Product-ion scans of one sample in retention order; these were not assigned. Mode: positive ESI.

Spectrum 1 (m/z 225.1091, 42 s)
data = [(108.0573, 7), (136.9271, 9), (138.0142, 8), (167.0630, 10), (178.0773, 11), (181.1336, 13), (183.0597, 10), (206.0755, 9), (207.0910, 8), (225.1096, 100)]

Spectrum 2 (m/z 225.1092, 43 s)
data = [(122.0938, 9), (164.1071, 6), (165.0901, 8), (178.0731, 5), (181.1449, 14), (206.0855, 14), (207.0640, 5), (207.1459, 5), (209.0814, 6), (225.1084, 100)]

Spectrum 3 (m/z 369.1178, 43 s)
data = [(120.0773, 10), (135.1226, 13), (161.0774, 9), (181.0797, 11), (185.0404, 10), (197.0800, 14), (209.0812, 10), (222.0642, 10), (225.1102, 12), (369.1167, 100)]

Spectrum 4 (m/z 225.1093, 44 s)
data = [(122.0976, 11), (136.9255, 8), (145.0486, 5), (166.0976, 5), (167.0636, 6), (181.1459, 20), (206.0734, 13), (209.0938, 8), (223.1020, 5), (225.1112, 100)]

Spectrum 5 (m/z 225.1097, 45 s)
data = [(81.0707, 11), (159.0719, 13), (164.0432, 12), (172.0400, 11), (176.0521, 12), (178.0939, 13), (181.1503, 33), (206.0790, 25), (214.0486, 12), (225.1090, 100)]

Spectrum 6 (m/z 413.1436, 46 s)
data = [(127.0765, 10), (200.0887, 12), (209.0777, 25), (225.1108, 34), (239.0978, 12), (251.1055, 12), (283.0904, 14), (321.0909, 11), (398.1874, 11), (413.1395, 100)]

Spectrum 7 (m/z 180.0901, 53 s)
data = [(103.0539, 5), (109.0317, 5), (129.0162, 5), (133.0603, 8), (143.1049, 10), (159.0340, 7), (162.0816, 12), (171.0516, 5), (171.0842, 100), (180.0895, 43)]

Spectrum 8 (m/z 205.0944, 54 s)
data = [(118.0487, 4), (144.0792, 10), (146.0608, 17), (147.0617, 5), (159.0914, 11), (169.0831, 10), (170.0601, 6), (188.0336, 4), (188.0700, 100), (205.0905, 10)]

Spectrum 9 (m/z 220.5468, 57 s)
data = [(100.9956, 19), (127.0479, 19), (141.0888, 69), (143.0649, 26), (160.0365, 20), (167.1053, 60), (184.1097, 23), (185.0826, 80), (186.0881, 100), (191.0887, 27)]

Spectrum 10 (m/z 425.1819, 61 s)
data = [(145.0423, 6), (181.0838, 10), (225.1100, 11), (265.0801, 10), (267.1145, 5), (267.1518, 8), (269.0903, 6), (326.1543, 5), (384.1302, 5), (425.1796, 100)]

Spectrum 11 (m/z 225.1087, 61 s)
data = [(97.0665, 7), (151.0742, 13), (161.0707, 6), (164.1095, 7), (179.0860, 6), (193.0549, 6), (195.0929, 6), (207.1396, 8), (218.0723, 6), (225.1089, 100)]

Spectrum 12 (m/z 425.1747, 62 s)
data = [(123.0434, 6), (181.0900, 12), (184.1032, 6), (225.1137, 18), (265.1383, 8), (267.1150, 24), (267.1638, 9), (269.0686, 8), (331.0666, 8), (425.1772, 100)]
